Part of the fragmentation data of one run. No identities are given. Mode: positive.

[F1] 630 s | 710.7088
M/Z	Rel. Int. %
366.3725	4.8
381.3851	16.2
383.4001	16.7
647.6432	100.0
665.6536	61.9

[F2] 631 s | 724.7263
M/Z	Rel. Int. %
366.3749	5.0
381.3851	15.2
383.4002	15.5
647.6448	100.0
665.6525	67.0

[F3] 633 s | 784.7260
M/Z	Rel. Int. %
100.1123	7.7
384.3237	12.7
386.3339	14.6
386.3572	6.7
401.3448	19.2
403.3820	18.1
489.3481	21.3
604.5141	19.8
667.6051	100.0
685.6216	47.8
686.5947	16.3
784.7355	34.3

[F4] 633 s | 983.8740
M/Z	Rel. Int. %
367.2974	5.2
384.3200	12.4
384.3470	4.4
401.3483	21.6
665.5467	7.0
665.5927	100.0
683.6187	7.1
947.8578	11.1
965.8168	6.3
965.8469	9.8

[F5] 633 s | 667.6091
M/Z	Rel. Int. %
382.3893	13.5
383.3894	12.9
384.3243	10.3
384.4053	7.7
385.4029	9.8
386.3387	20.5
401.3496	5.0
649.6473	100.0

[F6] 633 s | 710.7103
M/Z	Rel. Int. %
100.1134	4.7
364.3582	4.5
366.3723	5.3
381.3844	8.7
383.3973	22.1
647.6438	100.0
665.6531	66.3

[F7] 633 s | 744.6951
M/Z	Rel. Int. %
384.3273	16.6
386.3394	25.9
401.3513	12.9
403.3669	16.1
547.4687	9.4
667.6091	100.0
685.6208	42.9
744.6880	20.4

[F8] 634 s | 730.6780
M/Z	Rel. Int. %
384.3246	22.7
386.3399	35.5
401.3512	20.6
403.3682	15.4
667.6093	100.0
685.6218	36.7
723.6016	18.8

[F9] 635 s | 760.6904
M/Z	Rel. Int. %
355.2991	6.5
384.3240	43.1
395.3697	4.2
401.3499	32.9
665.5908	100.0
683.6013	25.0
701.6125	61.5

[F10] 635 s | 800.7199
M/Z	Rel. Int. %
100.1125	5.6
136.1180	7.0
384.3230	24.2
401.3485	12.7
401.3701	14.4
647.6157	4.1
665.5643	5.1
665.6020	78.8
665.6667	6.2
683.5999	29.2
701.6063	40.1
701.6410	9.5
736.4942	10.9
736.5323	100.0
736.6279	21.6

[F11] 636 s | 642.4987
M/Z	Rel. Int. %
80.0515	7.9
276.2324	15.8
318.2788	25.6
339.2409	4.9
343.1822	4.0
360.3254	66.6
381.2855	8.9
563.4548	100.0

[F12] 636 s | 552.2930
M/Z	Rel. Int. %
91.0571	12.9
105.0696	22.0
107.0503	36.7
109.0681	15.4
121.0638	23.6
133.0650	64.3
145.0645	47.2
147.0814	43.9
159.0799	15.6
163.0756	97.5
171.0760	16.1
177.0874	27.9
181.0877	19.1
189.0926	28.0
201.0880	14.0
223.1313	14.6
250.2592	15.6
251.1075	31.2
264.2686	32.0
266.2850	15.0
276.2667	26.6
277.1234	14.4
278.2835	100.0
296.2910	23.3
307.1315	21.4
534.4787	78.0
534.5062	14.2
552.2881	70.7

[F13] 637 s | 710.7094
M/Z	Rel. Int. %
364.3582	5.7
366.3698	4.5
381.3829	24.2
383.3927	7.4
383.4099	6.0
647.6458	100.0
656.5858	4.3
665.6516	60.8
666.6456	5.9
674.6789	4.0
692.5627	5.3
692.5867	5.3

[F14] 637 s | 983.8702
M/Z	Rel. Int. %
355.3022	4.4
384.3283	31.6
401.3478	28.4
665.5980	70.8
666.6061	4.0
683.6088	14.3
947.8315	4.2
947.8658	7.6
965.8602	19.6
983.8696	100.0

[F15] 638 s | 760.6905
M/Z	Rel. Int. %
355.3020	7.6
384.3275	27.6
395.3687	6.5
401.3473	19.4
665.5921	81.2
666.6074	5.7
683.6070	22.1
701.6218	52.9
723.5966	100.0
724.6312	5.4

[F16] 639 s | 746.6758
M/Z	Rel. Int. %
364.3562	4.2
381.3795	17.0
384.3259	32.9
401.3528	27.2
645.6229	4.2
665.5941	100.0
669.6127	6.8
683.6090	21.1
701.6161	56.4

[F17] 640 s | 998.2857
M/Z	Rel. Int. %
207.0327	3.7
221.0865	5.0
266.9946	10.7
281.0506	30.8
297.0824	9.4
341.0138	20.0
355.0702	74.5
369.1249	6.4
371.0994	68.0
429.0904	56.1
445.1223	50.6
446.1235	3.4
503.1069	25.4
663.5703	4.1
663.5961	5.8
665.6027	3.7
681.5919	3.3
725.1555	6.9
756.5428	34.9
756.5709	14.7
963.2233	4.5
963.2452	23.7
963.8693	5.0
981.8323	13.0
981.8652	18.6
998.2794	100.0

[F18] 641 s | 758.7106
M/Z	Rel. Int. %
74.0970	20.1
184.0727	100.0
281.0528	21.7
355.2912	6.1
384.3181	4.7
384.3329	22.2
384.3510	4.7
386.3415	15.9
395.3646	25.7
400.3466	12.9
400.3574	41.7
401.3460	24.3
417.3763	9.9
564.5391	23.0
663.5658	29.1
667.6039	60.3
681.6163	73.7
681.6366	12.6
695.6343	6.4
699.6094	12.8
699.6248	21.4
723.5953	13.0
740.5637	6.7
758.7196	55.5

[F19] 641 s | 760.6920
M/Z	Rel. Int. %
355.2949	4.7
384.3230	29.0
395.3737	7.4
401.3486	27.6
665.5972	100.0
683.6017	13.2
701.6159	58.7
760.6815	11.8

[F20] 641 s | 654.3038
M/Z	Rel. Int. %
107.0483	6.8
121.0698	6.7
133.0647	5.2
143.0794	2.5
145.0659	6.7
147.0830	2.6
159.0817	3.0
161.1367	2.0
163.0779	18.9
171.0761	2.8
205.0864	3.8
207.0968	2.3
239.1143	2.5
245.1174	3.3
251.1105	5.1
262.2516	2.6
269.1191	4.4
291.0896	2.7
293.1162	3.6
325.1385	10.5
351.1542	3.0
513.2416	4.8
601.5345	10.4
618.5744	5.3
619.2859	4.0
619.5201	10.6
637.5435	10.8
654.3021	100.0

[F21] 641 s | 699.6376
M/Z	Rel. Int. %
105.0689	6.1
384.3241	23.2
386.3524	6.2
400.3548	37.1
400.3734	4.7
401.3557	19.7
417.3817	10.8
663.5555	5.6
663.5992	12.5
681.5803	13.2
681.6233	100.0
682.6039	9.1

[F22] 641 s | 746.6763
M/Z	Rel. Int. %
355.2997	5.8
384.3275	49.8
401.3548	32.6
665.5962	100.0
669.6160	7.4
683.6110	21.7
701.6182	53.5
746.6689	8.0

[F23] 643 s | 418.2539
M/Z	Rel. Int. %
46.0680	20.8
55.0564	12.8
83.0508	19.2
101.0596	34.5
111.0432	80.5
129.0538	65.2
183.0990	41.5
201.1131	100.0
255.1559	24.5
311.1468	27.1
329.1599	17.4
400.3258	15.3
401.2109	99.9

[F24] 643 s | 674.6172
M/Z	Rel. Int. %
105.0695	7.0
136.0641	6.5
358.3117	44.5
375.3373	18.0
384.3233	25.0
401.3545	26.1
494.4920	6.9
533.4968	10.0
638.5652	9.4
639.5496	24.4
639.5798	100.0
656.5901	4.8
657.4453	6.4
657.5663	11.2
657.5986	26.2
657.6192	11.9

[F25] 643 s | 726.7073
M/Z	Rel. Int. %
100.1134	4.0
276.2659	8.2
364.3506	8.2
381.3857	31.6
645.6321	100.0
649.6262	5.3
649.6654	5.4
663.5808	5.0
663.6329	35.5
667.6696	12.0
681.6495	82.5

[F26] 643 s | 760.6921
M/Z	Rel. Int. %
355.2970	4.1
384.3263	28.5
401.3526	27.3
665.5933	100.0
666.5995	4.7
683.6052	18.3
701.6183	49.5
760.6836	6.1

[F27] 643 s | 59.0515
M/Z	Rel. Int. %
41.0421	4.8
42.0145	11.8
43.0205	100.0

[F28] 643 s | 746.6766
M/Z	Rel. Int. %
276.2686	9.2
384.3265	35.3
401.3525	33.0
665.5979	100.0
669.6194	5.1
683.6053	19.5
701.6163	49.9
746.6854	10.1

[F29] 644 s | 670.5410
M/Z	Rel. Int. %
97.1017	7.2
106.0739	7.5
135.1160	8.5
145.0596	32.9
279.2302	24.4
280.2662	18.3
300.2993	18.9
304.2578	6.4
308.2499	44.8
308.2845	19.2
379.2792	14.2
386.3385	7.2
387.3470	43.0
388.3594	21.5
413.3063	100.0
435.3569	15.2
607.5047	40.4
634.6005	18.4
635.4601	9.2
635.5014	73.3
635.5278	9.2
635.5580	18.4
652.5864	32.4
652.6071	41.9
653.5588	83.8

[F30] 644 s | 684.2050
M/Z	Rel. Int. %
122.0984	17.4
147.0680	24.0
207.0350	42.7
221.0981	11.1
267.0020	16.2
281.0584	12.5
341.0190	82.0
343.1841	23.0
355.0627	37.4
355.3046	12.5
365.3613	12.6
383.3888	16.2
384.3214	16.2
385.3205	26.0
385.3466	13.0
401.3551	13.3
429.0598	10.3
429.0791	10.3
429.0927	58.1
646.6210	25.2
647.6271	33.7
648.6285	46.3
649.5487	16.9
666.5577	12.8
666.6000	100.0
666.6252	76.6
667.6149	32.1
684.2028	71.1

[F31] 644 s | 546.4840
M/Z	Rel. Int. %
45.0384	21.9
80.0486	4.9
89.0579	28.2
121.0611	47.5
133.0817	37.6
165.0947	27.7
226.2180	16.3
273.2243	53.9
276.2648	27.1
291.2282	37.1
335.2500	19.9
403.2306	65.4
529.3662	100.0

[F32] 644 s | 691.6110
M/Z	Rel. Int. %
89.0636	2.5
105.0682	6.9
121.1072	3.0
251.2419	6.4
301.1357	4.7
423.3650	8.3
550.4781	12.6
550.5020	4.7
673.6134	17.4
673.6592	10.4
691.6182	100.0

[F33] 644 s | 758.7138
M/Z	Rel. Int. %
74.0973	19.5
125.0037	4.2
183.1175	5.8
184.0732	100.0
384.3214	7.4
386.3051	5.6
386.3367	53.0
395.3637	8.5
401.3396	9.5
403.3698	38.9
412.3526	19.2
412.3662	4.8
414.3764	7.7
416.0457	7.7
429.3765	7.9
667.6036	45.2
667.6270	4.9
667.6483	7.4
681.6098	47.1
685.6187	38.5
691.6066	5.0
695.6204	47.6
695.6489	52.8
695.6781	7.5
699.6505	22.6
713.6447	41.7
713.6865	26.6
758.7070	49.5

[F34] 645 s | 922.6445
M/Z	Rel. Int. %
127.0412	4.4
137.1360	3.4
145.0494	8.8
195.0311	6.1
369.2692	37.3
381.3119	3.8
386.3565	7.6
387.2783	79.9
549.3212	9.1
549.5115	6.8
725.5440	18.3
725.5779	5.2
773.6201	10.8
869.7071	14.3
887.6122	13.0
922.6493	100.0

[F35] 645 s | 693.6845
M/Z	Rel. Int. %
366.3735	14.0
383.3969	37.5
392.3961	6.5
409.4125	42.2
658.5938	16.9
675.6370	23.4
675.6525	43.2
675.6771	89.2
675.7065	20.8
676.4851	6.4
693.6796	100.0

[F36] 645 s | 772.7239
M/Z	Rel. Int. %
184.0784	4.6
354.3311	5.2
384.3312	8.5
386.3356	26.2
387.3455	7.3
388.3162	4.9
403.3744	11.2
412.3508	19.5
412.3736	6.3
429.3859	21.2
477.3342	5.4
596.5496	4.5
596.5737	4.5
665.5938	8.0
685.6221	7.3
695.6413	100.0
695.6862	7.4
699.6271	6.6
713.6294	12.4
713.6529	47.2
754.6031	6.8
754.6326	6.8
772.7241	30.2

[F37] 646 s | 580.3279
M/Z	Rel. Int. %
46.0711	15.2
81.0700	8.6
121.1009	7.0
151.1424	15.7
270.2812	5.2
517.4628	7.3
563.4740	15.2
580.3362	100.0

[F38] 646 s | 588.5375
M/Z	Rel. Int. %
80.0492	10.0
107.0837	5.8
133.0854	19.3
164.0824	50.1
205.1907	8.0
302.2914	38.8
352.2495	62.9
395.3732	100.0
553.4895	85.4

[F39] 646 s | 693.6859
M/Z	Rel. Int. %
100.1133	4.3
383.4014	18.0
392.3885	6.2
409.4172	17.8
675.6756	100.0
676.6725	4.3
693.6797	57.7

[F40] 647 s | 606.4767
M/Z	Rel. Int. %
263.1685	4.2
307.2327	4.5
334.2366	10.6
334.2578	4.7
335.2488	7.1
352.2476	12.1
352.2708	4.8
588.4553	100.0
588.5104	9.4
588.5200	14.1
589.4626	12.5
606.4755	4.8

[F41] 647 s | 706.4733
M/Z	Rel. Int. %
85.1024	26.4
195.0384	53.2
345.1555	70.8
647.6472	97.0
670.5946	24.7
671.5862	24.7
671.6129	74.1
688.5552	75.0
688.6423	100.0

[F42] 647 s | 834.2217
M/Z	Rel. Int. %
163.0788	14.0
241.2173	17.1
281.0553	12.3
355.0689	100.0
371.0917	42.3
445.1278	30.9
578.5606	17.6

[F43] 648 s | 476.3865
M/Z	Rel. Int. %
291.1198	7.7
435.3391	19.8
435.3593	100.0

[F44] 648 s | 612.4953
M/Z	Rel. Int. %
100.1143	4.1
105.0696	4.2
117.0712	6.7
133.0678	23.5
145.0663	4.9
147.0858	12.4
161.1317	10.4
163.0745	41.8
165.0899	10.5
181.0850	11.0
205.1117	8.8
356.0639	11.6
357.0640	7.8
357.0760	11.6
397.3315	8.2
397.3566	79.4
409.3803	16.6
574.4470	19.7
577.4978	44.4
594.5455	100.0
612.4947	25.4

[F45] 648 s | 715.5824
M/Z	Rel. Int. %
96.0426	5.2
144.0640	15.1
203.1038	5.7
262.2513	41.0
334.2939	24.4
352.2920	10.0
364.2856	7.6
387.3452	9.2
394.2871	10.6
412.3019	16.2
554.5322	14.1
679.6053	27.8
679.6272	6.9
680.5896	7.0
697.5645	100.0
697.5943	28.1
697.6305	15.8
697.6638	7.0
698.6659	35.2
715.5747	60.4

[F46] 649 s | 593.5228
M/Z	Rel. Int. %
124.0089	5.0
331.2641	10.1
333.3019	6.1
334.2292	9.2
334.2511	9.2
352.2538	22.0
557.4977	31.6
557.5222	15.8
558.4453	11.9
575.5110	100.0
576.4694	10.7
593.5276	47.5

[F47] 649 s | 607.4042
M/Z	Rel. Int. %
116.9716	21.3
147.1177	7.2
195.0376	100.0
422.3677	8.1

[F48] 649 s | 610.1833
M/Z	Rel. Int. %
73.0487	10.5
147.0658	7.2
221.0841	24.0
266.9986	30.3
281.0506	26.3
326.9675	4.5
355.0696	100.0
400.9826	13.6
415.0314	8.5
610.1810	51.6

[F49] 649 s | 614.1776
M/Z	Rel. Int. %
73.0497	12.6
80.0503	7.0
147.0650	6.4
149.0645	5.7
221.0830	13.1
222.0860	6.7
223.0834	12.2
266.9988	20.7
268.0062	6.3
268.9947	24.8
270.0020	8.9
270.9953	13.0
281.0538	12.4
282.0561	8.8
283.0489	20.8
284.0498	5.2
329.9569	5.1
355.0692	23.3
356.0700	16.6
357.0686	74.3
358.0700	36.7
359.0670	50.1
402.9764	5.9
404.9783	11.8
417.0316	7.0
493.0496	6.2
596.4216	8.7
614.1782	100.0

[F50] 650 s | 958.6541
M/Z	Rel. Int. %
251.1849	36.8
279.1792	27.3
296.2070	100.0
551.3224	4.3
607.3688	4.2
607.3899	8.4
663.4429	36.3
663.4783	7.5
923.7162	4.2

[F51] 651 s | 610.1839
M/Z	Rel. Int. %
73.0488	10.7
147.0656	9.1
221.0845	29.4
266.9993	31.2
281.0523	31.9
326.9667	6.3
355.0697	100.0
356.0705	6.4
400.9857	15.6
415.0362	9.1
489.0522	4.9
610.1823	54.2

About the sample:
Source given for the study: unidentified soil organisms
Acquired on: TripleTOF 5600
Material: soil
Method: positive mode, TripleTOF 5600
Project: Nitrogen deposition soil samples
Repository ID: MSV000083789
